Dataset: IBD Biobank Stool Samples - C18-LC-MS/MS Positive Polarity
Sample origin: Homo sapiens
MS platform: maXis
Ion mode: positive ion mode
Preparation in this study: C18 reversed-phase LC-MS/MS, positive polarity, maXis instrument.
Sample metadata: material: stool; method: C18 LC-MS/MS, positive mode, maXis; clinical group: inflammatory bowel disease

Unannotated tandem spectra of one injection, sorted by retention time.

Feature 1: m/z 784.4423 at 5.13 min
# VERY STRONG [> 60 %]
227.1020	326.1714	425.2349
# STRONG [25–60 %]
228.1030	455.2150	554.2787	556.3343
# MEDIUM [5–25 %]
129.1003	199.1073	201.1177	229.1160	388.0960	426.2396	572.2274

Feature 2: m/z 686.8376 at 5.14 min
# VERY STRONG [> 60 %]
120.0794	136.0738	235.1426
# STRONG [25–60 %]
110.0704	129.1005	155.0786	159.0926	199.1077	229.1525	256.1436	263.1363	555.7720
# MEDIUM [5–25 %]
226.1511	556.2704

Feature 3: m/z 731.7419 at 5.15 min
# VERY STRONG [> 60 %]
237.1330
# STRONG [25–60 %]
129.1031	159.0904	166.0594	186.1228	220.1065	223.1558	238.1364	246.1398	263.1374	350.2134	352.1951	451.2639	530.3264

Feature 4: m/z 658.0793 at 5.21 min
# VERY STRONG [> 60 %]
120.0808	207.1111	233.1626
# STRONG [25–60 %]
129.1014	199.1825	240.1309	261.1609	289.1278	457.2185
# MEDIUM [5–25 %]
121.0818	156.0867	159.0948	200.1074	269.1571

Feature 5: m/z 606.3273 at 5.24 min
# VERY STRONG [> 60 %]
120.0819
# STRONG [25–60 %]
110.0726	129.1028	187.1433	251.1485	365.2280
# MEDIUM [5–25 %]
186.1289	215.1402	226.1241	235.1215	260.1379	280.1378	395.1900	497.2249

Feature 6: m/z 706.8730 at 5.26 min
# VERY STRONG [> 60 %]
129.1015
# STRONG [25–60 %]
143.1170	199.1066	240.0961	258.1093	706.8684
# MEDIUM [5–25 %]
120.0805	130.1032	210.1567	215.1400	228.1313	315.1713	398.2435	428.2247

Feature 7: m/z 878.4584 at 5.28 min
# VERY STRONG [> 60 %]
878.4589
# STRONG [25–60 %]
110.0727	120.0823	187.1435	288.1362
# MEDIUM [5–25 %]
129.1007	181.1071	185.1247	200.1359	249.1206	251.1546	302.1516	581.2602	869.4542

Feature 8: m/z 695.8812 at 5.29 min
# VERY STRONG [> 60 %]
129.1010	240.0963	258.1071
# STRONG [25–60 %]
357.1729	359.1517	428.2128	527.2762
# MEDIUM [5–25 %]
143.1166	169.0967	183.0772	329.1808	343.1568	393.2457	506.3284

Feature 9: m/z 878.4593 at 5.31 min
# VERY STRONG [> 60 %]
110.0724	120.0801	187.1432	878.4552
# STRONG [25–60 %]
155.1172	201.1201	251.1531	302.1482	320.1592	322.1792	328.1857	603.3116	854.9736	869.4544

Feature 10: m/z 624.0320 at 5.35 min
# VERY STRONG [> 60 %]
622.0293
# MEDIUM [5–25 %]
477.9885	540.0045
# WEAK [≤ 5 %]
393.9706	413.9758	455.9899	475.9950	558.0157

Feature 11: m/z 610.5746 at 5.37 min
# VERY STRONG [> 60 %]
110.0714	120.0795	223.1562	251.1480
# STRONG [25–60 %]
130.0504	169.0961	207.0965	209.1018	254.1508	259.1055	270.1432	298.1394	452.2150	548.2847

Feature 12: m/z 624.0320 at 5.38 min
# VERY STRONG [> 60 %]
622.0286
# MEDIUM [5–25 %]
477.9880	540.0049
# WEAK [≤ 5 %]
393.9698	455.9839	558.0186
